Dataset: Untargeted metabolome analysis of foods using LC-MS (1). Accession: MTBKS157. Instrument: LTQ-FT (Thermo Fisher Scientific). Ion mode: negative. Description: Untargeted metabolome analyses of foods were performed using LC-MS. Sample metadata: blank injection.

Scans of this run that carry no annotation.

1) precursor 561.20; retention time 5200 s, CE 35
dominant (50-100%): 543.09 515.35 410.16 474.43 436.98
intermediate (10-50%): 405.23 514.11 526.31 539.63 487.06 544.18 406.85 525.40 507.63 514.74 388.50 552.83 545.40 488.84 540.76 333.17 325.30 263.22 493.46 476.73 457.28 506.23 558.41

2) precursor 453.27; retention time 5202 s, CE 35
dominant (50-100%): 407.34
intermediate (10-50%): 435.15
minor (0-10%): 409.30 417.43 200.90 253.12

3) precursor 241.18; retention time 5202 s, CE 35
dominant (50-100%): 197.25 223.22
minor (0-10%): 179.17 184.06 173.18 213.11

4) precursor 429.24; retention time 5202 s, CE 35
dominant (50-100%): 411.18 339.37 341.29
intermediate (10-50%): 412.13 385.86 385.07 401.82 392.10 409.30 325.27 360.96 413.10 383.23 388.06 303.11
minor (0-10%): 367.21 355.38 393.27 313.64 357.68 161.08 395.08 177.13 394.46 225.51 269.52 371.27 131.04

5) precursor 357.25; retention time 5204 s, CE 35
dominant (50-100%): 339.33
intermediate (10-50%): 341.35
minor (0-10%): 323.30 299.25 215.09 201.10 257.27 187.05 229.22 313.12 263.28 311.40 184.98 243.24 297.34 173.16

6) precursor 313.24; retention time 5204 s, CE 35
dominant (50-100%): 295.33
intermediate (10-50%): 251.32 197.22 269.32 199.21 267.23 253.36 213.15 294.63
minor (0-10%): 249.33 241.43 239.32 277.12 268.09 297.19 297.96 283.22 171.18 279.03 235.35 293.27 183.28 194.82 113.12 156.98

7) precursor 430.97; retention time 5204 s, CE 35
dominant (50-100%): 281.08 169.04
intermediate (10-50%): 413.46 412.37 341.31 415.16 358.32 410.88 343.27 339.35 357.01
minor (0-10%): 309.43 342.48 416.10 322.34 285.27 262.74 299.47 363.08 174.12 387.02 389.36 225.24 307.83 394.98 287.43 197.21 384.45

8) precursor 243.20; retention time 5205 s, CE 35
dominant (50-100%): 225.16
intermediate (10-50%): 197.22 227.02 199.01 225.85 181.08
minor (0-10%): 207.16 171.30 215.28 93.00 127.20 130.97 184.98 174.48 219.63 157.09 165.02 144.26 202.97 169.06

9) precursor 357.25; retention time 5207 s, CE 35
dominant (50-100%): 339.27
intermediate (10-50%): 341.22
minor (0-10%): 323.41 299.30 201.17 313.19 285.25 185.18 229.24 297.26 217.14 271.31 315.31 257.27

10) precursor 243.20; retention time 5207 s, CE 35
dominant (50-100%): 225.08 225.94
intermediate (10-50%): 199.15 197.22 181.22 226.96
minor (0-10%): 183.11 207.78 202.84 184.98 178.91 148.70 206.90 139.35 213.16 126.97 169.12 198.35 131.14 215.19 223.12 92.64 141.31 211.06 162.96 155.03

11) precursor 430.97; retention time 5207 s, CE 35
dominant (50-100%): 281.11 413.43 412.57 386.85
intermediate (10-50%): 339.41 168.96 414.33 385.46 341.37 395.49 282.71 384.80 394.08 421.51 383.83 231.11 342.47 401.27 171.01 397.36 362.18 288.81 411.09 340.32 373.40
minor (0-10%): 369.40 211.98 343.20

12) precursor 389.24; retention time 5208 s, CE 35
dominant (50-100%): 371.33
intermediate (10-50%): 372.62 343.27 373.56 213.26
minor (0-10%): 345.15 277.25 145.03 355.49 247.12 345.95 185.25 353.25 290.96 327.14 152.82 275.40

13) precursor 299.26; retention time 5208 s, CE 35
dominant (50-100%): 281.16 255.34
intermediate (10-50%): 283.20 253.26 263.26 237.20 261.80 282.14
minor (0-10%): 199.24 238.99 263.93 254.33 129.22 284.09 225.21 241.07 130.13 185.12 92.98 187.02 267.12 142.72

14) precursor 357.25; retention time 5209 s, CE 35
dominant (50-100%): 339.30
intermediate (10-50%): 341.28
minor (0-10%): 323.38 285.24 263.23 187.18 215.14 199.18 297.34 315.23 229.16 299.19 257.14 171.03 201.14 185.08 217.16 313.22

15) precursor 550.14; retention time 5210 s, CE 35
dominant (50-100%): 454.23 219.82
intermediate (10-50%): 514.24 201.82
minor (0-10%): 504.40 532.26 506.39 531.43 505.38 490.44 166.90 262.15 233.29 485.97 533.17 513.30 484.33 535.13 324.77 279.81 545.26

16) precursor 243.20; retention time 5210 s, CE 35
dominant (50-100%): 225.93 225.00 197.12
intermediate (10-50%): 227.21 199.01 171.11 181.37 207.12 207.99
minor (0-10%): 206.26 115.15 131.89 186.16 211.98 86.95 145.34 165.27 92.99 155.41 182.99 184.92

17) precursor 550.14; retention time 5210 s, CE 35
dominant (50-100%): 456.27 221.87 506.22
intermediate (10-50%): 455.14 534.22 516.33 454.31 515.48 219.76 203.75 533.22 535.47 520.23 296.24 550.18 513.41
minor (0-10%): 329.59 477.40 537.38 497.85 467.83 514.21 353.01 437.39 419.22 445.35 507.14 522.71

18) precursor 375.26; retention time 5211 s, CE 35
dominant (50-100%): 357.33
intermediate (10-50%): 359.05 356.49 343.44 329.01 365.90 339.51 331.16
minor (0-10%): 227.23 315.14 344.58 341.37 243.35 340.11 159.21 358.05 337.75 272.22 183.30 269.22 331.99 316.97 360.80 299.42 292.06 241.12 314.28 373.02

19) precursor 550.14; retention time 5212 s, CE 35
dominant (50-100%): 456.28
intermediate (10-50%): 221.91 506.26 534.20 455.40 221.31 516.16 513.98 465.83 219.96 479.32 507.39 203.96
minor (0-10%): 297.18 508.41 446.64 542.97 203.36 454.16 505.41 177.01 404.07 536.33 462.45 463.87 452.33 280.98 437.76

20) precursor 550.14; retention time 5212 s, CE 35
dominant (50-100%): 219.88 454.18
intermediate (10-50%): 455.33 514.25 533.01 504.89 535.17 221.00 515.28 506.32 461.47
minor (0-10%): 507.68 456.15 495.97 299.34 523.32 512.34 305.63 202.96 201.84 542.32 261.96 166.86 329.61 300.24 326.93 471.19 484.33

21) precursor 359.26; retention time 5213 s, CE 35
dominant (50-100%): 341.30
intermediate (10-50%): 343.25
minor (0-10%): 342.41 313.16

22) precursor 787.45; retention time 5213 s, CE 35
dominant (50-100%): 456.27
intermediate (10-50%): 385.61 454.53 695.53 769.90 457.33 755.18 750.30 748.65 749.49
minor (0-10%): 787.68 484.83 699.45 487.95 495.11 607.61 769.22 742.85 741.40 505.37 765.18 431.56 700.25 743.62 550.01 694.43 411.36 401.19

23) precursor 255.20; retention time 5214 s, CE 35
dominant (50-100%): 237.21 211.25
minor (0-10%): 183.22 171.14 193.01 227.26 83.12 226.28 80.94 197.38

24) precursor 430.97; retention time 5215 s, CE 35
dominant (50-100%): 413.05 281.01 169.04
intermediate (10-50%): 384.48 386.33 342.59 387.38 414.01 339.32 341.14 388.34 370.90 325.59 340.08 263.48 409.33 394.64 377.39 415.51 259.30 382.45
minor (0-10%): 289.05 385.35 187.04 282.11 300.14 233.12 249.15

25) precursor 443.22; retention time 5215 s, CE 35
dominant (50-100%): 387.40 425.29
intermediate (10-50%): 407.23 424.60 353.42 397.12 383.46 197.35 399.23 389.13 398.44 426.97 355.28 259.33 384.51 337.36 406.23
minor (0-10%): 250.93 335.59 374.85 380.51 255.22 277.62 426.20 381.50 313.43 235.09 408.13

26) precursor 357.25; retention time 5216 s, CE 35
dominant (50-100%): 341.36
minor (0-10%): 343.39 340.47 342.74 315.28

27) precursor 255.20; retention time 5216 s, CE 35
dominant (50-100%): 237.18 211.15
intermediate (10-50%): 183.21
minor (0-10%): 171.19 236.53 82.85 193.00 208.90 169.27 197.19 238.09 92.97

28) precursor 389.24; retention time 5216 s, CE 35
dominant (50-100%): 371.23
intermediate (10-50%): 372.42 213.13 373.26 353.40
minor (0-10%): 145.03 204.92 331.36 344.89 374.40 339.34 343.28 175.18 148.85 227.46 163.01 261.23 259.13 311.45 369.42 187.20 361.36 277.30 191.14

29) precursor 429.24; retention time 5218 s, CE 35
dominant (50-100%): 411.07 339.43
intermediate (10-50%): 385.55 341.34 355.52 215.24 408.97 393.55 361.67 257.24 367.38 411.92 294.15 311.32 392.81 368.93 325.28 277.27
minor (0-10%): 399.19 343.45 323.14 413.24 329.32 188.97 231.21 401.24 307.43 259.85

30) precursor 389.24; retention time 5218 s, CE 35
dominant (50-100%): 371.29
intermediate (10-50%): 372.44 373.52 289.11 343.28
minor (0-10%): 213.29 345.82 327.18 353.24 243.25 145.21 185.12 175.16 261.36 345.01 130.97 339.32 346.68 335.63 162.95 298.85 295.30 284.88 231.09

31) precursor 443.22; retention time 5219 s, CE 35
dominant (50-100%): 425.34 387.39
intermediate (10-50%): 353.38 397.50 355.28 337.30 424.33 199.30 241.28 380.39 251.22
minor (0-10%): 357.33 181.05 189.03 382.78 415.39 335.63 169.05 406.43 399.29 407.31 277.19 341.27 402.03 369.44 343.15 253.39 348.33

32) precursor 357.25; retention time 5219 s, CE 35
dominant (50-100%): 341.26
minor (0-10%): 343.14 342.24 315.17 324.21

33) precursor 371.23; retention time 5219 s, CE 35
dominant (50-100%): 353.29
intermediate (10-50%): 327.23 352.66
minor (0-10%): 335.26 355.41 343.84 283.33 325.47 299.42 273.13 201.24 329.32 268.85 149.01 362.87 354.19 285.06 156.92 275.01 312.97 333.11 339.46

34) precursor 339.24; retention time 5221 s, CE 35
dominant (50-100%): 321.26
intermediate (10-50%): 323.39
minor (0-10%): 183.02 295.33 321.92 311.23 269.46 271.07 284.55

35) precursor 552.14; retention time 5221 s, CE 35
dominant (50-100%): 456.34 221.86 455.47
intermediate (10-50%): 506.00 507.26 516.35 514.36 515.32 533.50 203.95 535.02 537.30 219.99 520.37
minor (0-10%): 534.29 221.12 543.99 454.16 284.08 369.16 465.29 260.06 462.09 357.12 425.84 508.39 538.40 528.94

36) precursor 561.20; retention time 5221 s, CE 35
dominant (50-100%): 515.23
intermediate (10-50%): 476.42 542.77 525.07 243.05 514.25 498.07 238.75 540.88 262.05 291.05 433.19 471.96 526.24 465.50 543.73 491.48 516.89 399.24 551.89 561.41 503.35 524.31 334.33
minor (0-10%): 209.98 475.35 313.27 539.42

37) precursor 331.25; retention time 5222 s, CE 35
dominant (50-100%): 313.22
intermediate (10-50%): 284.94 295.21 251.26 287.23
minor (0-10%): 269.40 268.26 261.30 273.43 245.03 253.09 288.10 271.95 225.24 296.25 277.33

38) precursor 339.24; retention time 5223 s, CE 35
dominant (50-100%): 321.25
intermediate (10-50%): 323.32
minor (0-10%): 183.09 322.33 238.95

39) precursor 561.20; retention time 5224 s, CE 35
dominant (50-100%): 515.34
intermediate (10-50%): 542.67 428.06 460.38 514.15 425.29 526.29 538.70
minor (0-10%): 516.72 543.41 407.01 525.15 507.18 232.61 447.26 523.52 455.17 517.35 481.76 551.72 529.27 433.48 244.03 503.96 324.24 257.78 263.53 404.53

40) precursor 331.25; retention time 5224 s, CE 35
dominant (50-100%): 313.33
minor (0-10%): 285.02 275.32 253.40 314.25 286.97 269.36 251.01 268.23 289.18 235.03 294.99 241.21 295.65 303.05

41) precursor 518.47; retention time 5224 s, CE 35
dominant (50-100%): 482.15 503.41
intermediate (10-50%): 501.84 501.10 472.51 500.00 475.10 483.27 342.35 447.01 471.81 461.15 490.92
minor (0-10%): 480.41 263.92 265.24 473.62 476.34 173.23 373.35 489.56 486.18 389.15 474.27 456.24 232.78 297.26 426.20

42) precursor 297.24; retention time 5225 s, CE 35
dominant (50-100%): 253.32 279.16
intermediate (10-50%): 261.96
minor (0-10%): 183.04 281.08 237.24 225.26 259.84 235.35

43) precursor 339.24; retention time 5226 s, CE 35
dominant (50-100%): 321.27
intermediate (10-50%): 323.38
minor (0-10%): 182.98 271.31 303.29 295.07

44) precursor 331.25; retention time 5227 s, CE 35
dominant (50-100%): 313.24
minor (0-10%): 253.33 286.84 314.07 285.18 251.38 295.23 270.97 275.28 265.46 250.32 269.47 229.14 162.73

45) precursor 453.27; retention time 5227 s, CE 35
dominant (50-100%): 407.33
intermediate (10-50%): 435.10
minor (0-10%): 200.89 367.22 295.35 409.35 377.19

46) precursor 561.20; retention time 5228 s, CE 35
dominant (50-100%): 515.10
intermediate (10-50%): 525.43 542.63 503.68 516.38 499.49 447.44 265.17 543.45 544.07 411.20 541.13 471.08 509.19 448.89 517.18 537.77
minor (0-10%): 488.29 407.01 506.56 520.66 242.97 280.03 475.16 539.62 552.62 473.31 260.07

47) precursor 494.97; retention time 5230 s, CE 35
dominant (50-100%): 431.05
intermediate (10-50%): 456.27 458.27 476.29 477.18
minor (0-10%): 479.20 459.34 449.16 457.27 448.29 450.38 472.12

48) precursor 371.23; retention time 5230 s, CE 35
dominant (50-100%): 353.31
intermediate (10-50%): 327.27 325.16
minor (0-10%): 355.37 335.09 241.23 336.32 277.40 325.99 257.12 249.61 145.16 201.20

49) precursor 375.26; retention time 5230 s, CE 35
dominant (50-100%): 357.19
intermediate (10-50%): 343.55 339.28 330.97 347.11 357.95 321.53
minor (0-10%): 356.31 359.15 329.22 340.26 372.93 355.21 221.05 251.20 325.14 241.08 279.49 336.97 295.33 203.84 245.38 270.93 314.23 302.12

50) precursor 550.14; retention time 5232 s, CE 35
dominant (50-100%): 454.33 219.93
intermediate (10-50%): 514.34 201.89 531.54
minor (0-10%): 504.28 505.42 535.22 434.69 532.48 511.97 453.08 511.22 506.10 381.12 549.86 213.52 252.79

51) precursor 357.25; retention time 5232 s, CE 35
dominant (50-100%): 339.27
intermediate (10-50%): 341.28 323.32
minor (0-10%): 313.24 299.21 271.26 285.26 263.30 297.24 311.09 283.22 257.23 187.23 201.29 321.25
